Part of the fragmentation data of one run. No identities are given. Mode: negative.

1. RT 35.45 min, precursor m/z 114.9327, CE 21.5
n;m/z;intensity
1;68.9942;68
2;97.9298;8
3;99.9243;32
4;114.9326;100

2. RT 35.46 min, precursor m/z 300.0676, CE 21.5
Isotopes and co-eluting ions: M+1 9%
n;m/z;intensity
1;71.0483;27
2;85.0385;6
3;112.9841;100
4;185.1703;5
5;187.9411;10
6;192.8714;6
7;211.9388;12
8;231.9312;10
9;243.9288;8
10;255.9287;19
11;263.8880;6

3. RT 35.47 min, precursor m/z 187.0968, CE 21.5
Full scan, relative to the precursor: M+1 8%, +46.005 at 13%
n;m/z;intensity
1;99.9241;4
2;115.9193;5
3;125.0959;43
4;142.8969;15
5;143.8981;23
6;158.8917;30
7;159.8928;42
8;169.0862;4
9;187.0967;100

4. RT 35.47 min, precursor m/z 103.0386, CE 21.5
n;m/z;intensity
1;57.0331;100
2;59.0487;22
3;103.0389;19

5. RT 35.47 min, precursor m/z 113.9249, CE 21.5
n;m/z;intensity
1;57.0329;4
2;59.0486;5
3;68.9942;100
4;69.9976;88
5;97.9297;4
6;113.9249;23

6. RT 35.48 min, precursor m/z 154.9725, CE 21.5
n;m/z;intensity
1;58.9899;11
2;60.9856;27
3;68.9942;14
4;77.1039;2
5;81.0701;2
6;111.0803;4
7;112.9842;100
8;154.9725;3

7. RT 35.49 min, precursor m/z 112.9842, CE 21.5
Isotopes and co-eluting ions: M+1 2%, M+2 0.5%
n;m/z;intensity
1;68.9942;100
2;112.9842;10

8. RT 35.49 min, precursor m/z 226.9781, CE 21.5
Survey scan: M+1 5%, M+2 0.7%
n;m/z;intensity
1;68.9942;7
2;112.9842;100

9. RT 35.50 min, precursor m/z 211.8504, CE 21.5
n;m/z;intensity
1;118.9230;17
2;167.1060;2
3;176.8795;2
4;179.8584;100
5;180.8581;39
6;211.8489;12

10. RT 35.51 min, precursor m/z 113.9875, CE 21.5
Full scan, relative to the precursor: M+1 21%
n;m/z;intensity
1;57.0330;4
2;59.0486;5
3;68.9942;100
4;69.9976;80
5;97.9294;3
6;113.9876;18

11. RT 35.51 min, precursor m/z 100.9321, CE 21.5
n;m/z;intensity
1;71.0475;9
2;100.9321;100

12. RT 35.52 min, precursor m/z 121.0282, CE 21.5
n;m/z;intensity
1;99.0203;2
2;108.9406;3
3;119.0729;3
4;121.0281;100

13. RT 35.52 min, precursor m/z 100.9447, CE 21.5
n;m/z;intensity
1;64.9108;2
2;100.9446;100

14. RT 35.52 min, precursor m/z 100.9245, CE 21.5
n;m/z;intensity
1;99.9243;34
2;100.9245;51
3;100.9321;100
4;100.9446;87

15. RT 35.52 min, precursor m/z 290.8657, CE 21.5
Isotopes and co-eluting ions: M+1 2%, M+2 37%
n;m/z;intensity
1;164.8881;9
2;258.8756;100
3;290.8648;3

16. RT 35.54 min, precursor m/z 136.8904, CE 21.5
n;m/z;intensity
1;70.9783;3
2;93.0330;12
3;93.0442;8
4;136.8905;100

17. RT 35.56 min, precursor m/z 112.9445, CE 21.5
n;m/z;intensity
1;59.0488;2
2;68.9942;100

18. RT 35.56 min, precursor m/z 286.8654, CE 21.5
n;m/z;intensity
1;70.9229;14
2;112.9843;5
3;160.8879;5
4;254.8753;100
5;286.8643;4

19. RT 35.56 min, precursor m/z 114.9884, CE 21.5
n;m/z;intensity
1;53.0054;5
2;68.9942;100
3;71.0124;5
4;97.9298;15
5;99.9244;56
6;114.9884;6

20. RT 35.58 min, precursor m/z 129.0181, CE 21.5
n;m/z;intensity
1;52.3223;31
2;60.8603;28
3;71.2236;63
4;71.2291;100
5;71.2324;49
6;84.4960;39
7;85.0281;63

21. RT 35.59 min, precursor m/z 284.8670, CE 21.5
n;m/z;intensity
1;70.9186;8
2;112.9841;17
3;158.8894;8
4;252.8770;100
5;284.8665;4

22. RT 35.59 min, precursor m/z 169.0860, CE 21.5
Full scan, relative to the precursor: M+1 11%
n;m/z;intensity
1;57.0002;4
2;62.0947;4
3;71.0483;9
4;102.9896;4
5;125.0589;6
6;125.0959;100
7;169.0858;26

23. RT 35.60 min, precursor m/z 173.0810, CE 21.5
n;m/z;intensity
1;76.9575;5
2;111.0802;54
3;112.9840;15
4;123.9701;5
5;127.1117;6
6;129.0905;6
7;155.8855;7
8;156.8939;7
9;173.0810;100

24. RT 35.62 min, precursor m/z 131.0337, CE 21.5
n;m/z;intensity
1;85.0643;42
2;87.0437;100
3;99.9241;57
4;113.9246;97
5;118.0598;28
6;131.0335;67

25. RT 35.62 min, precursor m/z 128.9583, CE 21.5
n;m/z;intensity
1;56.0346;46
2;79.9869;36
3;85.0279;100
4;92.1151;36

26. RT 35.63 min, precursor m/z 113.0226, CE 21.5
n;m/z;intensity
1;68.9942;100

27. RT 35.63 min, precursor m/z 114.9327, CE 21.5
n;m/z;intensity
1;68.9942;78
2;83.0511;4
3;97.9302;8
4;99.9243;35
5;109.9786;3
6;114.9327;100

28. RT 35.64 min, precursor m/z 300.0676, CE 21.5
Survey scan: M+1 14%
n;m/z;intensity
1;60.9139;4
2;68.9943;5
3;71.0800;19
4;71.0844;9
5;78.9074;5
6;112.9842;100
7;114.1417;4
8;174.9667;5
9;187.9410;6
10;206.0946;5
11;211.9375;11
12;231.9316;7
13;243.9293;7
14;255.9281;21

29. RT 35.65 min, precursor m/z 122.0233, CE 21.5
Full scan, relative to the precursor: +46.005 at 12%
n;m/z;intensity
1;61.5423;10
2;66.7785;10
3;71.2213;19
4;71.2283;43
5;71.2318;23
6;94.0281;30
7;122.0233;100

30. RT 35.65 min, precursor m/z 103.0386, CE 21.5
n;m/z;intensity
1;57.0331;100
2;59.0486;28
3;103.0386;25

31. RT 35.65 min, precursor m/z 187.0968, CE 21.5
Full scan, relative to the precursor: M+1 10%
n;m/z;intensity
1;125.0959;35
2;126.0999;4
3;142.8968;23
4;143.8978;23
5;158.8919;32
6;159.8928;46
7;187.0968;100

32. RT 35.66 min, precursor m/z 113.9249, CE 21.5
n;m/z;intensity
1;57.0330;4
2;59.0488;4
3;68.9942;100
4;69.9976;89
5;97.9296;4
6;113.9248;24

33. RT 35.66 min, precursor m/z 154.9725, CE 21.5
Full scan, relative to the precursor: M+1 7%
n;m/z;intensity
1;58.9899;12
2;60.9855;25
3;68.9942;20
4;111.0431;2
5;112.9841;100

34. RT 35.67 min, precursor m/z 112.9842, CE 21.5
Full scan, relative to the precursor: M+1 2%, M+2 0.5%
n;m/z;intensity
1;59.0488;2
2;68.9942;100
3;112.9842;10

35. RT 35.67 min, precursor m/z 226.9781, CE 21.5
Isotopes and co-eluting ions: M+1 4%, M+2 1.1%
n;m/z;intensity
1;68.9942;7
2;112.9842;100

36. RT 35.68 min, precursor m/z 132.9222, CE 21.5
n;m/z;intensity
1;100.9322;6
2;115.9193;100
3;116.9193;4
4;132.9221;20

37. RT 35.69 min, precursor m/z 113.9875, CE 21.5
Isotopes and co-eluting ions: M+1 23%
n;m/z;intensity
1;57.0330;4
2;59.0487;7
3;68.9942;100
4;69.9976;81
5;97.9300;5
6;113.9877;20

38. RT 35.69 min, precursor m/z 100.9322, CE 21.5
n;m/z;intensity
1;71.0475;9
2;100.9321;100

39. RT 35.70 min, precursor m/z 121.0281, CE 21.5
n;m/z;intensity
1;56.0717;3
2;72.9837;2
3;74.9541;3
4;94.0283;3
5;121.0282;100

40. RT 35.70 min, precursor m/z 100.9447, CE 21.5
n;m/z;intensity
1;59.0109;2
2;61.0801;2
3;100.9446;100

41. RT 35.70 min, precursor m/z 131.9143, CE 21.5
n;m/z;intensity
1;58.9731;4
2;99.9241;19
3;100.9320;5
4;115.9193;100
5;129.1573;5

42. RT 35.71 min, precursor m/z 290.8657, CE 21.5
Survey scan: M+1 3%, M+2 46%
n;m/z;intensity
1;164.8876;11
2;258.8756;100
3;290.8658;4

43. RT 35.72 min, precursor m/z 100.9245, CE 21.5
n;m/z;intensity
1;52.0628;3
2;66.9544;3
3;100.9245;100

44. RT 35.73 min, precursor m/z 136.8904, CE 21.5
n;m/z;intensity
1;78.0365;3
2;93.0330;13
3;93.0443;9
4;136.8904;100

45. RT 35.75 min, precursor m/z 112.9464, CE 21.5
n;m/z;intensity
1;59.0488;2
2;68.9942;100

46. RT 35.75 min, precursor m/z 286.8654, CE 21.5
n;m/z;intensity
1;112.9840;7
2;160.8876;9
3;254.8754;100
4;286.8672;4

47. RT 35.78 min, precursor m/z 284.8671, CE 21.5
n;m/z;intensity
1;112.9842;14
2;158.8895;9
3;252.8770;100
4;284.8670;4

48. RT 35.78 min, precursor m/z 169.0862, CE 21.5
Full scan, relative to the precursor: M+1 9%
n;m/z;intensity
1;71.0486;9
2;125.0958;100
3;153.1949;5
4;169.0860;35

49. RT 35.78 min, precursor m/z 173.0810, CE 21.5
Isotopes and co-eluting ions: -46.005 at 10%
n;m/z;intensity
1;111.0802;52
2;112.9838;12
3;129.8778;7
4;155.8867;7
5;173.0812;100

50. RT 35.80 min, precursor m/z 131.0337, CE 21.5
n;m/z;intensity
1;68.0526;20
2;85.0643;42
3;87.0436;100
4;99.9244;48
5;113.9248;97
6;131.0338;38

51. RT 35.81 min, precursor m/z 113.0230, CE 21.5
n;m/z;intensity
1;59.0487;2
2;68.9942;100

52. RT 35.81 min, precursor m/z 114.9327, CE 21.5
n;m/z;intensity
1;68.9942;66
2;97.9300;12
3;99.9242;38
4;114.9327;100

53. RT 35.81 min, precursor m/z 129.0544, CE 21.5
n;m/z;intensity
1;61.9868;58
2;85.0281;100
3;129.0539;53

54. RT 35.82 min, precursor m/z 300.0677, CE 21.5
n;m/z;intensity
1;112.9842;100
2;187.9413;13
3;211.9393;7
4;231.9307;11
5;235.1343;5
6;243.9296;10
7;255.9298;28

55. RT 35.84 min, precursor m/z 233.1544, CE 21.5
n;m/z;intensity
1;83.0488;2
2;112.9840;7
3;138.9986;19
4;157.8843;9
5;158.8827;3
6;158.8920;9
7;159.0656;2
8;159.8927;12
9;188.9418;4
10;200.9392;34
11;201.9401;37
12;233.1543;100

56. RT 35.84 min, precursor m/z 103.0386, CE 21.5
n;m/z;intensity
1;57.0330;100
2;59.0487;27
3;61.9870;7
4;67.0523;7
5;103.0386;25

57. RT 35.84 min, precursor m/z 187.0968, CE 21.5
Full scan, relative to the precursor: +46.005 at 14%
n;m/z;intensity
1;70.9414;10
2;70.9455;5
3;99.9244;3
4;115.9189;3
5;125.0959;41
6;129.9362;3
7;142.8970;20
8;143.8979;21
9;158.8919;31
10;158.9185;2
11;159.8929;34
12;187.0968;100

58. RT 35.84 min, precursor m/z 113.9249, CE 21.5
n;m/z;intensity
1;57.0330;4
2;59.0487;5
3;68.9942;100
4;69.9976;82
5;97.9298;2
6;113.9249;26

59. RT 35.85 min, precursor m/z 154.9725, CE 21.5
n;m/z;intensity
1;58.9900;13
2;60.9856;28
3;68.9941;19
4;101.0370;2
5;111.0444;3
6;111.0804;4
7;112.9842;100

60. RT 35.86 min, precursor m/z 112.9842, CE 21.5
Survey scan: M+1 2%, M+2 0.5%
n;m/z;intensity
1;59.0488;2
2;68.9942;100
3;112.9842;11

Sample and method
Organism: Solanum lycopersicum
Mass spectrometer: Thermo Q Exactive Plus Orbitrap
Study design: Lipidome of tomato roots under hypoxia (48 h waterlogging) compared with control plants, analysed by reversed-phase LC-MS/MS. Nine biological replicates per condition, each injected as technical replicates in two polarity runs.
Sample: material: roots; strain: Moneymaker; extract: isopropanol/chloroform/methanol lipid extraction; treatment: hypoxia (48 h waterlogging); method: C30 reversed phase, negative mode
Dataset: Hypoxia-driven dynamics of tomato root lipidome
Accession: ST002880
